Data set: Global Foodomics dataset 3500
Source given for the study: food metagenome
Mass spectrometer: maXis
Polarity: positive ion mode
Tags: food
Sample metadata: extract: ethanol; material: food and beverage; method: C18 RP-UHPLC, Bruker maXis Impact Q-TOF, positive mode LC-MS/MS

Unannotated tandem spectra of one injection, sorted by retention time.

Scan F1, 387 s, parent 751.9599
199.171,1.00 / 133.087,0.15 / 200.175,0.15 / 89.061,0.08 / 177.113,0.06 / 155.144,0.04 / 437.239,0.03 / 331.179,0.03 / 481.266,0.03

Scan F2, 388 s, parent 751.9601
199.172,1.00 / 133.087,0.16 / 200.175,0.12 / 89.060,0.07 / 177.115,0.06 / 155.145,0.04 / 481.268,0.03 / 437.241,0.03

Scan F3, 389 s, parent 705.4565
199.171,1.00 / 133.087,0.12 / 200.174,0.11 / 177.114,0.06 / 155.145,0.05 / 89.060,0.05

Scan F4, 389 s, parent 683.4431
199.171,1.00 / 200.175,0.10 / 133.088,0.10 / 89.060,0.06 / 155.145,0.05 / 177.112,0.05

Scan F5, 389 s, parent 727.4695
199.171,1.00 / 133.087,0.14 / 200.175,0.13 / 89.061,0.06 / 177.115,0.06 / 155.146,0.04 / 243.125,0.03 / 481.269,0.03

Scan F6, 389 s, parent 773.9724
199.171,1.00 / 133.087,0.19 / 200.175,0.14 / 177.115,0.08 / 89.061,0.06 / 437.240,0.03

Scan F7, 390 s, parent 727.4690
199.171,1.00 / 133.086,0.14 / 200.174,0.12 / 177.115,0.05 / 89.061,0.04 / 227.203,0.04 / 155.143,0.04

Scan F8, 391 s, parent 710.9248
199.171,1.00 / 200.174,0.15 / 707.908,0.11 / 707.403,0.11 / 133.087,0.10 / 708.407,0.09 / 89.060,0.08 / 227.202,0.05 / 591.380,0.04 / 635.400,0.04
337.106,0.04 / 155.146,0.03

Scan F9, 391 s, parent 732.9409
199.172,1.00 / 732.930,0.66 / 200.174,0.16 / 729.920,0.14 / 133.086,0.12 / 729.420,0.11 / 89.061,0.08 / 730.418,0.07 / 155.146,0.05 / 261.133,0.04
177.115,0.04 / 305.161,0.04 / 679.430,0.03 / 227.202,0.03 / 184.077,0.03

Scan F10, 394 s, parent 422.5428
131.005,1.00 / 149.013,0.77 / 376.518,0.31 / 167.027,0.27 / 297.490,0.25

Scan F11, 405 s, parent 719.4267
719.426,1.00 / 227.203,0.36 / 133.087,0.08 / 228.206,0.05 / 199.169,0.04 / 177.115,0.04 / 89.062,0.03 / 200.175,0.03 / 481.272,0.02 / 715.743,0.02
525.300,0.02 / 393.221,0.02 / 716.420,0.02 / 175.096,0.01 / 184.072,0.01 / 526.303,0.01 / 437.232,0.01 / 547.282,0.01 / 239.153,0.01 / 305.162,0.01
95.087,0.01

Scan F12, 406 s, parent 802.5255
199.172,1.00 / 200.175,0.11 / 227.203,0.08 / 133.087,0.08 / 802.524,0.07 / 785.503,0.04 / 89.061,0.04 / 177.114,0.03 / 155.072,0.03

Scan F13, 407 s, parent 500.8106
199.171,1.00 / 457.238,0.99 / 361.279,0.41 / 458.239,0.28 / 337.277,0.22 / 473.201,0.18 / 200.176,0.15 / 474.206,0.11 / 439.227,0.10 / 362.279,0.09
330.286,0.09 / 133.089,0.07 / 195.005,0.06 / 338.282,0.06 / 377.272,0.06 / 459.241,0.05 / 119.085,0.04 / 89.062,0.04 / 203.185,0.04 / 456.195,0.04
269.229,0.03 / 146.000,0.03

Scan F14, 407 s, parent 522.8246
184.075,1.00 / 199.172,0.67 / 481.240,0.23 / 520.348,0.17 / 461.209,0.07 / 234.997,0.07 / 227.204,0.07 / 104.108,0.06 / 482.249,0.06 / 200.176,0.06
125.000,0.05 / 337.279,0.05 / 185.080,0.04 / 216.984,0.04 / 167.981,0.03 / 479.203,0.03

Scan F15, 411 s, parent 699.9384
227.203,1.00 / 133.087,0.22 / 228.206,0.15 / 89.061,0.10 / 199.172,0.09 / 177.114,0.09 / 481.270,0.06 / 437.240,0.05 / 393.214,0.05 / 525.290,0.04
183.175,0.04 / 287.152,0.04 / 349.190,0.04 / 155.072,0.03 / 243.126,0.03 / 375.208,0.03

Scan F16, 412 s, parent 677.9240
227.203,1.00 / 675.399,0.19 / 133.087,0.18 / 228.206,0.15 / 676.402,0.09 / 89.061,0.07 / 437.239,0.06 / 177.115,0.06 / 183.177,0.05 / 481.267,0.04
393.215,0.03

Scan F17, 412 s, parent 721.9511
227.203,1.00 / 133.087,0.21 / 719.426,0.20 / 228.207,0.16 / 89.061,0.10 / 720.433,0.09 / 177.115,0.08 / 481.268,0.07 / 437.240,0.05 / 525.293,0.04
183.177,0.04 / 393.216,0.03 / 287.150,0.03

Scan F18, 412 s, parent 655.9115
227.203,1.00 / 133.088,0.17 / 228.208,0.14 / 177.114,0.07 / 89.061,0.06 / 287.152,0.05 / 437.240,0.05 / 183.177,0.04 / 199.171,0.04 / 481.265,0.04
393.212,0.04 / 243.125,0.03

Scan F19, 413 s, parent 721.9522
227.204,1.00 / 133.088,0.19 / 228.207,0.14 / 89.061,0.11 / 177.115,0.08 / 481.270,0.06 / 437.243,0.05 / 393.216,0.04 / 525.297,0.03 / 183.178,0.03
155.072,0.03 / 287.152,0.03

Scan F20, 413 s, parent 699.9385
227.204,1.00 / 133.088,0.18 / 228.207,0.15 / 89.061,0.08 / 177.115,0.07 / 481.269,0.05 / 437.241,0.04 / 393.214,0.04 / 243.127,0.03 / 183.177,0.03
287.152,0.03

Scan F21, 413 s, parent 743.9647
227.204,1.00 / 133.088,0.18 / 228.208,0.16 / 89.062,0.10 / 177.115,0.08 / 525.294,0.05 / 481.268,0.05 / 437.243,0.05 / 243.126,0.03 / 287.152,0.03
183.178,0.03 / 331.180,0.03 / 393.214,0.03

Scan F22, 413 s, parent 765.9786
227.204,1.00 / 133.088,0.20 / 228.208,0.15 / 177.115,0.08 / 89.061,0.08 / 481.269,0.06 / 331.180,0.03 / 437.245,0.03 / 525.294,0.03 / 287.152,0.03
569.324,0.03 / 393.215,0.03

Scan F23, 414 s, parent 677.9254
227.204,1.00 / 133.088,0.17 / 228.207,0.15 / 89.062,0.08 / 177.115,0.06 / 183.177,0.04 / 437.242,0.04 / 481.268,0.04 / 287.154,0.04

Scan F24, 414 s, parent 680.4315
227.205,1.00 / 677.399,0.27 / 677.900,0.21 / 228.209,0.16 / 133.088,0.12 / 678.401,0.11 / 89.062,0.08 / 177.115,0.05 / 437.242,0.04 / 393.216,0.04
183.178,0.04 / 287.154,0.03 / 481.269,0.03

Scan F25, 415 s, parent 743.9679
227.205,1.00 / 133.088,0.19 / 228.208,0.15 / 177.115,0.08 / 89.062,0.08 / 481.269,0.04 / 525.298,0.04 / 287.153,0.03 / 437.242,0.03

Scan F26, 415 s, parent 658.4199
227.205,1.00 / 655.385,0.27 / 655.886,0.20 / 228.208,0.16 / 133.088,0.16 / 656.387,0.08 / 89.062,0.07 / 177.114,0.06 / 183.178,0.03 / 437.243,0.03

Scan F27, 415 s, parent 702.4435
227.205,1.00 / 699.411,0.30 / 699.914,0.23 / 228.208,0.17 / 133.088,0.15 / 700.416,0.11 / 89.062,0.07 / 177.115,0.06 / 481.271,0.04 / 183.178,0.04
437.244,0.03 / 700.914,0.03

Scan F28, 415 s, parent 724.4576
227.205,1.00 / 721.426,0.29 / 721.928,0.22 / 228.208,0.16 / 133.088,0.14 / 722.428,0.12 / 89.062,0.06 / 481.272,0.05 / 177.116,0.05 / 437.244,0.04
722.929,0.04 / 183.178,0.03

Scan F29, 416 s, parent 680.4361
227.205,1.00 / 677.400,0.28 / 677.902,0.19 / 228.209,0.17 / 133.088,0.13 / 678.401,0.10 / 89.062,0.09 / 177.115,0.05 / 678.903,0.04 / 183.178,0.03
287.155,0.03 / 437.244,0.03

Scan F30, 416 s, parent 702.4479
227.205,1.00 / 699.413,0.28 / 699.915,0.21 / 228.209,0.16 / 133.088,0.13 / 700.417,0.10 / 89.062,0.06 / 177.116,0.05 / 700.915,0.04 / 481.271,0.03
183.178,0.03
